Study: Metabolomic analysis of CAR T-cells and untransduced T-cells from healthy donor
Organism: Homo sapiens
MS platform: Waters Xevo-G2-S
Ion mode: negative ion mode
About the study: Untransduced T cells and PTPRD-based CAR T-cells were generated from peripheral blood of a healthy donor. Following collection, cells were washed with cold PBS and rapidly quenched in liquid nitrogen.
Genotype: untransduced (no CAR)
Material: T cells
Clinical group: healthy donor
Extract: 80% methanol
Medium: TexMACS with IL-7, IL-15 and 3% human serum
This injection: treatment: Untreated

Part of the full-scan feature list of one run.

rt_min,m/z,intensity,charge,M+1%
16.68,809.110,6.5e3,-,-
16.68,670.458,6.4e3,-,-
16.68,663.433,6.0e3,-,-
16.68,1071.369,6.0e3,-,-
16.68,239.069,5.6e3,-,-
16.68,557.413,5.6e3,-,-
16.68,1077.392,5.6e3,-,-
16.68,405.175,5.6e3,-,-
16.68,473.299,4.9e3,-,-
16.68,877.106,4.8e3,-,-
16.68,791.142,4.8e3,-,-
16.68,441.267,4.7e3,-,-
16.68,482.976,4.6e3,-,-
16.68,609.144,4.4e3,-,-
16.68,489.295,4.2e3,-,-
16.68,318.989,4.2e3,-,-
16.68,709.179,3.9e3,-,-
16.68,783.435,3.8e3,-,-
16.70,527.202,2.0e4,1,21
16.70,605.142,2.0e4,-,-
16.70,984.931,1.3e4,-,-
16.70,932.913,1.3e4,-,-
16.70,861.132,1.0e4,-,-
16.70,391.222,6.3e3,-,-
16.70,880.893,5.8e3,-,-
16.70,810.155,5.3e3,-,-
16.70,743.125,5.2e3,-,-
16.70,1139.365,4.6e3,-,-
16.70,195.059,3.8e3,-,-
16.70,505.209,3.7e3,-,-
16.71,799.158,1.6e4,-,-
16.71,454.967,1.2e4,-,-
16.71,599.916,5.9e3,-,-
16.71,475.343,4.3e3,-,-
16.71,807.349,4.0e3,-,-
16.73,1300.890,3.6e4,1,28
16.73,900.060,2.8e4,1,25
16.73,943.066,2.2e4,1,23
16.73,872.036,7.4e3,-,-
16.73,929.123,7.1e3,-,-
16.73,935.139,5.9e3,-,-
16.73,569.123,5.0e3,-,-
16.75,735.093,4.6e3,-,-
16.75,1071.121,3.9e3,-,-
16.77,512.898,9.2e3,-,-
16.77,997.111,5.2e3,-,-
16.77,310.183,4.7e3,-,-
16.77,991.087,3.7e3,-,-
16.78,499.383,2.1e4,1,30
16.78,465.340,8.4e3,-,-
16.78,567.370,7.2e3,-,-
16.78,809.093,6.1e3,-,-
16.82,810.219,3.6e4,1,35
16.82,679.161,6.4e3,-,-
16.82,1085.174,3.7e3,-,-
16.83,294.192,9.1e3,-,-
16.85,411.218,1.6e4,-,-
16.85,349.252,1.6e4,-,-
16.85,381.181,1.5e4,1,24
16.85,615.192,1.3e4,-,-
16.85,751.172,1.3e4,-,-
16.85,683.182,1.3e4,-,-
16.85,689.197,1.3e4,-,-
16.85,553.219,1.3e4,-,-
16.85,621.210,1.1e4,-,-
16.85,485.228,1.1e4,-,-
16.85,757.186,1.1e4,-,-
16.85,417.232,1.0e4,-,-
16.85,547.202,9.0e3,-,-
16.85,701.131,7.8e3,-,-
16.85,410.193,7.5e3,-,-
16.85,887.149,7.1e3,-,-
16.85,518.404,7.1e3,-,-
16.85,427.193,6.4e3,-,-
16.85,893.166,6.1e3,-,-
16.85,769.140,4.1e3,-,-
16.87,425.321,2.7e4,1,31
16.87,839.308,2.5e4,-,-
16.87,281.258,1.6e4,-,-
16.87,471.328,1.5e4,-,-
16.87,819.162,9.9e3,-,-
16.87,631.162,8.5e3,-,-
16.87,633.167,6.6e3,-,-
16.87,497.173,5.9e3,-,-
16.87,877.085,4.6e3,-,-
16.87,529.325,4.5e3,-,-
16.89,627.436,4.6e3,-,-
16.90,605.117,1.6e4,-,-
16.92,1026.194,4.4e3,-,-
16.92,1087.165,4.2e3,-,-
16.94,981.160,1.8e4,1,54
16.94,513.081,4.1e3,-,-
16.94,945.066,4.0e3,-,-
16.95,327.267,8.4e3,-,-
16.95,335.146,7.7e3,-,-
16.95,441.137,6.0e3,-,-
16.95,313.091,4.3e3,-,-
16.95,700.920,4.3e3,-,-
16.97,673.104,1.4e4,1,22
16.97,367.241,5.2e3,-,-
16.98,372.914,2.8e4,-,-
16.98,147.003,2.4e4,-,-
16.98,121.035,2.1e4,-,-
16.98,191.953,1.9e4,-,-
16.98,134.872,7.9e3,-,-
16.98,248.591,4.9e3,-,-
17.00,537.118,2.2e4,-,-
17.00,531.102,7.5e3,-,-
17.00,268.158,6.6e3,-,-
17.00,517.154,6.3e3,-,-
17.00,377.172,5.6e3,-,-
17.00,441.267,4.4e3,-,-
17.02,401.137,2.0e4,1,15
17.02,594.852,4.8e3,-,-
17.02,825.142,3.9e3,-,-
17.03,459.342,2.1e4,-,-
17.03,337.212,1.3e4,-,-
17.03,641.450,7.6e3,-,-
17.03,505.352,7.5e3,-,-
17.03,735.069,4.8e3,-,-
17.03,803.064,4.6e3,-,-
17.03,310.186,4.3e3,-,-
17.05,555.403,3.3e4,1,45
17.07,1265.045,9.4e3,-,-
17.09,449.165,2.1e4,1,19
17.09,605.111,1.7e4,-,-
17.09,877.063,1.5e4,-,-
17.09,667.087,5.4e3,-,-
17.09,871.055,3.7e3,-,-
17.09,607.140,3.7e3,-,-
17.10,469.128,2.4e4,1,19
17.10,741.092,1.0e4,-,-
17.10,463.111,7.8e3,-,-
17.12,607.377,8.0e3,1,31
17.14,425.320,1.2e4,-,-
17.14,395.121,1.0e4,-,-
17.14,692.419,1.0e4,1,48
17.14,599.094,7.6e3,-,-
17.14,377.175,5.6e3,-,-
17.14,367.244,4.6e3,-,-
17.14,538.121,4.0e3,-,-
17.15,809.084,8.4e3,-,-
17.15,642.402,7.9e3,1,56
17.17,1027.195,1.2e4,-,-
17.17,1029.200,5.4e3,-,-
17.17,385.202,5.0e3,-,-
17.19,667.081,5.1e3,-,-
17.19,796.822,4.3e3,-,-
17.21,605.378,7.9e3,-,-
17.21,655.130,5.6e3,-,-
17.22,328.194,5.2e3,-,-
17.22,762.893,4.2e3,-,-
17.22,187.948,4.0e3,-,-
17.24,599.090,6.6e3,-,-
17.24,873.329,6.2e3,-,-
17.24,594.854,4.7e3,-,-
17.26,387.166,5.5e3,-,-
17.26,239.071,5.1e3,-,-
17.27,848.832,4.4e3,-,-
17.27,195.061,4.0e3,-,-
17.29,655.464,1.6e4,1,36
17.29,249.973,5.7e3,-,-
17.29,469.301,5.4e3,-,-
17.29,677.448,5.2e3,-,-
17.29,395.182,4.2e3,-,-
17.29,628.904,4.0e3,-,-
17.29,509.132,3.9e3,-,-
17.29,713.101,3.7e3,-,-
17.31,526.848,8.0e3,-,-
17.33,1087.157,4.2e3,1,60
17.34,410.875,3.8e3,-,-
17.36,831.621,5.5e3,-,-
17.36,877.075,5.0e3,-,-
17.36,770.891,4.0e3,-,-
17.38,703.497,3.5e4,1,50
17.38,996.859,5.1e3,-,-
17.38,730.835,4.2e3,-,-
17.38,696.891,3.9e3,-,-
17.39,1267.056,8.2e3,-,-
17.41,734.854,1.2e4,-,-
17.41,830.620,1.1e4,-,-
17.41,330.910,4.8e3,-,-
17.41,184.991,3.8e3,-,-
17.43,646.878,4.4e3,-,-
17.43,1086.167,3.7e3,-,-
17.45,526.862,6.9e3,-,-
17.45,381.171,4.3e3,-,-
17.45,531.099,3.9e3,-,-
17.46,281.153,2.1e4,1,15
17.46,583.906,5.7e3,1,48
17.46,598.523,5.1e3,1,40
17.46,516.388,5.0e3,-,-
17.46,600.391,4.0e3,-,-
17.48,342.883,5.2e3,-,-
17.48,598.529,4.8e3,1,42
17.48,669.540,4.7e3,-,-
17.48,260.924,4.7e3,-,-
17.48,381.246,4.4e3,-,-
17.48,462.179,4.2e3,-,-
17.50,888.898,4.5e3,-,-
17.50,1058.826,4.0e3,-,-
17.51,657.165,4.1e3,-,-
17.51,877.084,3.8e3,-,-
17.53,870.831,5.1e3,-,-
17.53,888.912,4.6e3,-,-
17.55,796.822,5.7e3,-,-
17.55,725.903,4.8e3,-,-
17.55,719.884,4.2e3,-,-
17.57,194.929,3.9e3,-,-
17.58,691.465,1.4e4,-,-
17.58,317.963,5.4e3,-,-
17.58,322.900,4.4e3,-,-
17.60,194.089,1.7e4,-,-
17.60,234.989,8.7e3,-,-
17.62,421.203,2.7e4,1,20
17.62,425.320,1.6e4,1,31
17.62,465.364,5.2e3,-,-
17.63,112.991,2.7e4,-,-
17.63,526.848,8.2e3,-,-
17.63,505.350,4.9e3,-,-
17.63,360.987,4.2e3,-,-
17.65,355.169,5.2e3,-,-
17.65,239.070,4.8e3,-,-
17.65,1221.815,4.0e3,1,94
17.67,274.000,2.8e4,-,-
17.67,232.106,2.1e4,-,-
17.67,1175.813,7.6e3,1,92
17.67,257.102,6.9e3,-,-
17.67,464.894,6.6e3,-,-
17.67,916.831,4.9e3,-,-
17.69,802.844,7.6e3,-,-
17.69,597.302,7.2e3,-,-
17.69,458.879,4.9e3,-,-
17.69,1087.161,4.1e3,-,-
17.69,949.527,4.1e3,-,-
17.69,1058.833,3.8e3,-,-
17.70,602.558,2.9e4,-,-
17.70,990.838,6.5e3,-,-
17.70,999.079,5.9e3,-,-
17.70,625.172,5.3e3,-,-
17.72,272.002,2.6e4,1,15
17.72,489.193,9.3e3,1,27
17.72,702.904,5.2e3,-,-
17.72,492.924,5.1e3,-,-
17.72,1085.161,4.5e3,-,-
17.72,888.902,4.0e3,-,-
17.72,526.824,3.7e3,-,-
17.74,594.301,1.8e4,1,36
17.74,522.302,6.7e3,-,-
17.74,736.855,5.9e3,-,-
17.74,996.855,5.1e3,-,-
17.74,669.546,4.2e3,-,-
17.74,693.162,3.9e3,-,-
17.74,381.174,3.8e3,-,-
17.74,637.113,3.7e3,-,-
17.75,598.875,1.5e4,-,-
17.75,557.183,8.2e3,-,-
17.75,804.843,4.2e3,-,-
17.77,718.880,3.5e4,-,-
17.77,666.866,1.4e4,-,-
17.77,854.859,1.4e4,-,-
17.77,512.893,6.5e3,-,-
17.77,655.130,4.1e3,-,-
17.77,808.860,4.1e3,-,-
17.77,275.001,3.8e3,-,-
17.79,617.380,5.4e3,-,-
17.79,465.349,4.4e3,-,-
17.79,801.128,4.2e3,-,-
17.79,361.174,3.8e3,-,-
17.81,662.841,5.3e3,-,-
17.81,661.807,5.1e3,-,-
17.81,626.921,4.8e3,-,-
17.81,191.951,4.1e3,-,-
17.84,1026.196,7.5e3,-,-
17.84,629.227,6.1e3,-,-
17.84,260.922,4.7e3,-,-
17.84,605.149,4.7e3,-,-
17.84,229.015,3.9e3,-,-
17.86,527.412,5.8e3,-,-
17.86,1028.194,5.3e3,-,-
17.86,381.247,4.6e3,-,-
17.89,866.919,1.0e4,-,-
17.89,828.973,6.6e3,-,-
17.89,1100.304,6.1e3,-,-
17.89,839.156,4.6e3,-,-
17.91,617.206,2.9e4,1,22
17.91,753.186,2.8e4,1,24
17.91,685.196,2.5e4,1,22
17.91,351.264,2.3e4,1,21
17.91,821.175,2.1e4,1,24
17.91,827.193,1.8e4,1,22
17.91,991.458,1.7e4,1,41
17.91,623.223,1.5e4,1,21
17.91,633.179,1.5e4,1,26
17.91,431.212,1.5e4,-,-
17.91,543.182,1.4e4,-,-
17.91,429.210,1.3e4,-,-
17.91,1247.348,1.2e4,1,121
17.91,397.250,1.2e4,-,-
17.91,1059.446,1.2e4,-,-
17.91,923.471,1.1e4,1,45
17.91,470.213,1.1e4,-,-
17.91,1065.464,1.1e4,-,-
17.91,747.161,1.0e4,1,24
17.91,929.487,9.8e3,1,40
17.91,793.509,9.4e3,1,47
17.91,997.475,8.9e3,-,-
17.91,611.174,8.9e3,-,-
17.91,957.151,8.5e3,-,-
17.91,601.226,7.7e3,-,-
17.91,861.494,7.6e3,-,-
17.91,223.036,7.3e3,-,-
17.91,419.255,7.0e3,-,-
17.91,701.164,6.8e3,-,-
17.91,567.190,6.7e3,-,-
17.91,871.452,6.5e3,-,-
17.91,1229.731,6.4e3,-,-
17.91,787.488,6.3e3,-,-
17.91,565.185,5.9e3,-,-
17.91,465.246,5.4e3,-,-
17.91,917.449,5.3e3,-,-
17.91,475.281,5.2e3,-,-
17.91,703.168,5.1e3,-,-
17.91,985.439,4.9e3,-,-
17.91,719.498,4.8e3,-,-
17.91,1121.417,4.0e3,-,-
17.91,637.174,4.0e3,-,-
17.91,538.198,3.8e3,-,-
17.93,412.206,3.2e4,-,-
17.93,283.274,3.1e4,1,23
17.93,277.154,3.0e4,1,15
17.93,413.231,3.0e4,1,19
17.93,555.233,1.9e4,1,23
17.93,691.214,1.9e4,1,22
17.93,549.217,1.7e4,-,-
17.93,487.244,1.6e4,1,18
17.93,759.201,1.5e4,1,26
17.93,889.165,1.3e4,1,23
17.93,855.479,1.3e4,-,-
17.93,481.228,1.2e4,-,-
17.93,815.151,8.2e3,-,-
17.93,1127.439,8.1e3,-,-
17.93,497.197,8.0e3,-,-
17.93,895.183,7.6e3,-,-
17.93,455.013,7.5e3,-,-
17.93,725.517,6.9e3,-,-
17.93,883.140,6.4e3,-,-
17.93,233.163,6.3e3,-,-
17.93,499.199,6.1e3,-,-
17.93,239.071,6.0e3,-,-
17.93,769.158,5.9e3,-,-
17.93,963.168,5.4e3,-,-
17.93,771.160,5.2e3,-,-
17.93,837.146,4.8e3,-,-
17.93,1133.454,4.7e3,-,-
17.93,1195.423,4.5e3,-,-
17.93,205.166,4.5e3,-,-
17.93,476.203,4.2e3,-,-
17.93,905.137,3.9e3,-,-
17.93,669.218,3.8e3,-,-
17.94,864.924,3.4e4,1,16
17.94,916.941,2.2e4,-,-
17.94,842.945,2.2e4,-,-
17.94,679.172,1.1e4,-,-
17.94,1025.172,1.1e4,-,-
17.94,368.250,4.1e3,-,-
17.96,900.063,1.7e4,1,35
17.96,943.064,1.1e4,-,-
17.96,977.556,5.7e3,-,-
17.98,372.914,2.6e4,-,-
17.98,147.004,2.4e4,-,-
17.98,121.035,1.8e4,-,-
17.98,191.953,1.8e4,-,-
17.99,459.342,1.7e4,1,34
17.99,441.267,5.9e3,-,-
18.04,1025.185,1.2e4,-,-
18.06,243.957,4.2e3,-,-
18.06,714.867,4.0e3,-,-
18.07,603.390,1.2e4,-,-
18.07,249.159,3.8e3,-,-
18.09,705.097,6.1e3,-,-
18.09,393.295,5.2e3,-,-
18.09,165.046,4.8e3,-,-
18.14,397.242,7.1e3,-,-
18.14,646.879,4.5e3,-,-
18.14,558.927,4.5e3,-,-
18.16,496.957,8.3e3,-,-
18.16,706.514,6.2e3,1,50
18.16,368.913,4.8e3,-,-
18.16,241.019,4.0e3,-,-
18.18,330.913,4.1e3,-,-
18.18,381.173,3.9e3,-,-
18.19,381.249,7.7e3,-,-
18.19,454.311,4.7e3,-,-
18.19,888.911,3.9e3,-,-
18.21,349.262,8.0e3,-,-
18.21,479.372,4.4e3,-,-
18.21,801.126,4.4e3,-,-
18.21,322.899,4.0e3,-,-
18.21,318.983,3.8e3,-,-
